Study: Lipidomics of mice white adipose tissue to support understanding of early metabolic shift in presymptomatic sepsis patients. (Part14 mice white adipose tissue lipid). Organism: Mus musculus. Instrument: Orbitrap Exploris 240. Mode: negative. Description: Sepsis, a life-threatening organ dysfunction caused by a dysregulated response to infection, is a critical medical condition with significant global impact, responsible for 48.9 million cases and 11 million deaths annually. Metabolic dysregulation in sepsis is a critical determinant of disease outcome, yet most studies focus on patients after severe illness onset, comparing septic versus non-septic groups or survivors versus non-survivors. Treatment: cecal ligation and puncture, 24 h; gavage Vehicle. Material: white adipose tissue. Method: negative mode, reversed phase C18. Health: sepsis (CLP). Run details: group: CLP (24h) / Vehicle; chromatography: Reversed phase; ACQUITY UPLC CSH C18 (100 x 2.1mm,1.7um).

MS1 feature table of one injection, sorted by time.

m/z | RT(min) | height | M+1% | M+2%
816.022 | 2.29 | 2.8e5 | 69 | 48
672.005 | 2.30 | 5.0e5 | 53 | 75
653.080 | 2.30 | 4.8e5 | 49 | 30
682.035 | 2.30 | 3.8e5 | 40 | 29
493.242 | 2.30 | 2.5e5 | - | -
217.865 | 2.30 | 2.2e5 | - | -
787.067 | 2.30 | 2.1e5 | - | -
299.002 | 2.30 | 2.1e5 | - | -
788.068 | 2.30 | 1.7e5 | 75 | 29
210.950 | 2.32 | 6.0e5 | - | -
256.955 | 2.32 | 5.2e5 | - | -
221.842 | 2.32 | 3.7e5 | - | -
480.150 | 2.32 | 3.0e5 | - | -
516.127 | 2.32 | 2.0e5 | - | -
482.147 | 2.32 | 1.7e5 | - | -
229.874 | 2.32 | 1.6e5 | - | -
261.892 | 2.32 | 1.3e5 | - | -
205.840 | 2.33 | 3.3e5 | - | -
341.049 | 2.33 | 2.3e5 | - | -
518.124 | 2.33 | 1.9e5 | - | -
234.761 | 2.33 | 1.5e5 | - | -
502.137 | 2.33 | 1.4e5 | - | -
670.030 | 2.34 | 2.4e5 | - | -
582.377 | 2.34 | 1.8e5 | - | -
594.014 | 2.35 | 8.9e5 | - | -
549.090 | 2.35 | 7.1e5 | - | -
645.991 | 2.36 | 5.8e5 | - | -
656.020 | 2.36 | 5.0e5 | - | -
647.989 | 2.36 | 4.6e5 | - | -
534.119 | 2.36 | 3.0e5 | - | -
551.012 | 2.36 | 2.9e5 | - | -
604.044 | 2.36 | 2.9e5 | - | -
371.065 | 2.38 | 9.9e5 | - | -
203.074 | 2.38 | 8.8e5 | - | -
201.071 | 2.38 | 7.1e5 | - | -
391.073 | 2.38 | 5.8e5 | - | -
551.148 | 2.38 | 3.6e5 | - | -
227.495 | 2.38 | 3.5e5 | - | -
229.920 | 2.39 | 7.6e5 | - | -
223.028 | 2.39 | 5.9e5 | - | -
221.889 | 2.39 | 5.1e5 | - | -
464.315 | 2.39 | 5.0e5 | - | -
291.200 | 2.40 | 7.2e5 | - | -
219.892 | 2.40 | 6.6e5 | - | -
502.084 | 2.40 | 5.6e5 | - | -
353.200 | 2.40 | 5.2e5 | - | -
718.449 | 2.40 | 4.1e5 | - | -
248.900 | 2.40 | 2.9e5 | - | -
474.183 | 2.41 | 9.9e5 | - | -
491.189 | 2.41 | 9.7e5 | - | -
909.676 | 2.41 | 9.6e5 | 64 | -
239.949 | 2.41 | 8.1e5 | - | -
293.179 | 2.41 | 7.2e5 | - | -
538.148 | 2.41 | 6.7e5 | - | -
309.174 | 2.41 | 6.2e5 | - | -
959.658 | 2.41 | 6.0e5 | - | -
380.163 | 2.41 | 6.0e5 | - | -
231.932 | 2.41 | 5.7e5 | - | -
647.447 | 2.41 | 5.7e5 | - | -
320.886 | 2.41 | 5.2e5 | - | -
221.025 | 2.41 | 5.1e5 | - | -
719.449 | 2.41 | 4.9e5 | - | -
539.149 | 2.41 | 4.7e5 | - | -
454.097 | 2.41 | 4.2e5 | - | -
455.259 | 2.41 | 3.6e5 | - | -
659.395 | 2.41 | 3.3e5 | - | -
600.119 | 2.41 | 3.2e5 | - | -
438.079 | 2.41 | 3.1e5 | - | -
834.353 | 2.41 | 2.9e5 | - | -
241.946 | 2.41 | 2.8e5 | - | -
397.226 | 2.41 | 2.7e5 | - | -
840.370 | 2.41 | 2.6e5 | - | -
708.420 | 2.41 | 2.3e5 | - | -
675.125 | 2.41 | 2.1e5 | - | -
456.862 | 2.41 | 1.4e5 | - | -
398.131 | 2.42 | 1.0e6 | 29 | -
684.338 | 2.42 | 9.7e5 | - | -
686.336 | 2.42 | 9.0e5 | 43 | -
215.868 | 2.42 | 7.8e5 | - | -
225.897 | 2.42 | 7.7e5 | - | -
288.937 | 2.42 | 6.7e5 | - | -
313.078 | 2.42 | 3.5e5 | - | -
928.602 | 2.42 | 3.4e5 | - | -
732.067 | 2.42 | 2.6e5 | - | -
377.272 | 2.42 | 2.4e5 | - | -
205.988 | 2.42 | 2.3e5 | - | -
378.857 | 2.42 | 2.0e5 | - | -
521.083 | 2.44 | 5.2e5 | - | -
417.094 | 2.44 | 2.3e5 | - | -
709.073 | 2.44 | 2.1e5 | - | -
378.918 | 2.44 | 2.0e5 | - | -
736.094 | 2.44 | 1.3e5 | - | -
415.094 | 2.45 | 3.2e5 | - | -
359.154 | 2.45 | 3.2e5 | - | -
299.027 | 2.45 | 2.4e5 | - | -
408.160 | 2.46 | 5.6e5 | - | -
454.134 | 2.46 | 1.5e5 | - | -
599.060 | 2.47 | 2.4e5 | - | -
785.092 | 2.47 | 1.9e5 | - | -
294.885 | 2.47 | 1.6e5 | - | -
575.109 | 2.48 | 2.5e5 | 58 | -
623.089 | 2.48 | 2.3e5 | 39 | 33
642.015 | 2.48 | 1.6e5 | 36 | 62
606.038 | 2.49 | 1.7e5 | 49 | 25
680.057 | 2.49 | 1.3e5 | - | -
596.010 | 2.50 | 2.3e5 | 47 | 63
577.084 | 2.50 | 1.8e5 | 48 | 33
547.092 | 2.54 | 2.2e5 | 35 | 26
402.059 | 2.54 | 2.2e5 | 17 | 92
566.017 | 2.54 | 1.5e5 | 40 | 62
232.764 | 2.59 | 2.1e5 | - | -
607.059 | 2.61 | 5.9e5 | 49 | 33
625.984 | 2.61 | 3.9e5 | 56 | 57
615.955 | 2.61 | 3.4e5 | 43 | 89
230.766 | 2.61 | 1.3e5 | - | -
547.092 | 2.64 | 1.6e5 | 46 | 30
468.150 | 2.66 | 2.9e5 | 24 | 65
504.129 | 2.66 | 2.0e5 | 31 | 94
428.074 | 2.67 | 2.1e5 | 20 | 99
299.002 | 2.67 | 1.9e5 | - | -
466.090 | 2.68 | 6.8e5 | 25 | 98
476.119 | 2.68 | 3.0e5 | 24 | 60
785.093 | 2.69 | 2.5e5 | 63 | 43
470.084 | 2.69 | 2.0e5 | 26 | 11
502.138 | 2.72 | 1.5e5 | - | -
465.304 | 2.73 | 7.4e5 | 34 | 4
438.140 | 2.76 | 1.6e5 | 28 | 63
205.840 | 2.77 | 4.8e5 | - | -
207.837 | 2.77 | 4.7e5 | - | -
474.116 | 2.77 | 1.3e5 | - | -
341.049 | 2.80 | 2.6e5 | - | -
256.955 | 2.82 | 4.9e5 | - | -
670.028 | 2.82 | 4.2e5 | 55 | 65
651.103 | 2.82 | 3.2e5 | 50 | 38
660.000 | 2.82 | 1.5e5 | 48 | 107
204.974 | 2.82 | 1.4e5 | - | -
210.950 | 2.83 | 5.5e5 | - | -
680.057 | 2.83 | 2.3e5 | 54 | 35
219.845 | 2.84 | 6.9e5 | - | -
209.834 | 2.84 | 1.7e5 | - | -
261.892 | 2.84 | 1.6e5 | - | -
255.822 | 2.84 | 1.5e5 | - | -
221.842 | 2.85 | 4.5e5 | - | -
493.242 | 2.85 | 2.3e5 | - | -
229.874 | 2.85 | 1.8e5 | - | -
257.819 | 2.85 | 1.4e5 | - | -
234.761 | 2.86 | 1.6e5 | - | -
303.939 | 2.86 | 1.4e5 | 12 | 62
733.024 | 2.92 | 3.3e5 | - | -
794.030 | 2.93 | 8.5e5 | 63 | -
742.051 | 2.93 | 5.5e5 | - | -
743.052 | 2.93 | 5.1e5 | - | -
752.080 | 2.93 | 3.2e5 | 68 | -
203.074 | 2.93 | 3.2e5 | - | -
806.057 | 2.93 | 2.9e5 | 46 | -
798.027 | 2.93 | 2.8e5 | - | -
741.135 | 2.93 | 2.8e5 | 49 | -
201.071 | 2.93 | 2.6e5 | - | -
227.494 | 2.93 | 1.7e5 | - | -
768.128 | 2.93 | 1.5e5 | - | -
757.025 | 2.94 | 4.8e5 | - | -
769.128 | 2.94 | 3.8e5 | 50 | 53
767.053 | 2.94 | 2.9e5 | - | -
776.105 | 2.94 | 2.5e5 | - | -
317.072 | 2.94 | 2.4e5 | - | -
794.109 | 2.94 | 2.3e5 | - | -
1270.230 | 2.94 | 2.2e5 | 120 | -
777.104 | 2.94 | 2.1e5 | - | -
767.155 | 2.94 | 1.8e5 | - | -
778.027 | 2.94 | 1.7e5 | - | -
255.770 | 2.94 | 1.7e5 | - | -
755.039 | 2.94 | 1.7e5 | - | -
576.864 | 2.94 | 1.6e5 | - | -
690.138 | 2.94 | 1.6e5 | - | -
253.773 | 2.94 | 1.4e5 | - | -
321.904 | 2.94 | 1.4e5 | - | -
815.034 | 2.94 | 1.3e5 | - | -
240.059 | 2.95 | 8.4e5 | - | -
740.012 | 2.95 | 7.1e5 | 37 | -
298.047 | 2.95 | 6.9e5 | - | -
241.056 | 2.95 | 6.0e5 | - | -
224.028 | 2.95 | 5.5e5 | - | -
635.149 | 2.95 | 5.2e5 | - | -
709.078 | 2.95 | 4.2e5 | 52 | -
299.044 | 2.95 | 3.9e5 | - | -
225.025 | 2.95 | 3.9e5 | - | -
697.127 | 2.95 | 3.7e5 | 72 | 94
636.150 | 2.95 | 3.6e5 | 61 | -
680.159 | 2.95 | 3.2e5 | - | -
699.049 | 2.95 | 3.1e5 | 51 | 69
570.846 | 2.95 | 2.6e5 | - | -
780.027 | 2.95 | 1.9e5 | - | -
689.138 | 2.95 | 1.6e5 | - | -
726.079 | 2.95 | 1.6e5 | - | -
796.028 | 2.96 | 6.1e5 | 64 | -
804.058 | 2.96 | 5.6e5 | 67 | -
822.063 | 2.96 | 2.6e5 | 78 | 75
739.082 | 2.96 | 2.1e5 | 72 | -
691.135 | 2.96 | 1.9e5 | - | -
788.054 | 2.96 | 1.5e5 | - | -
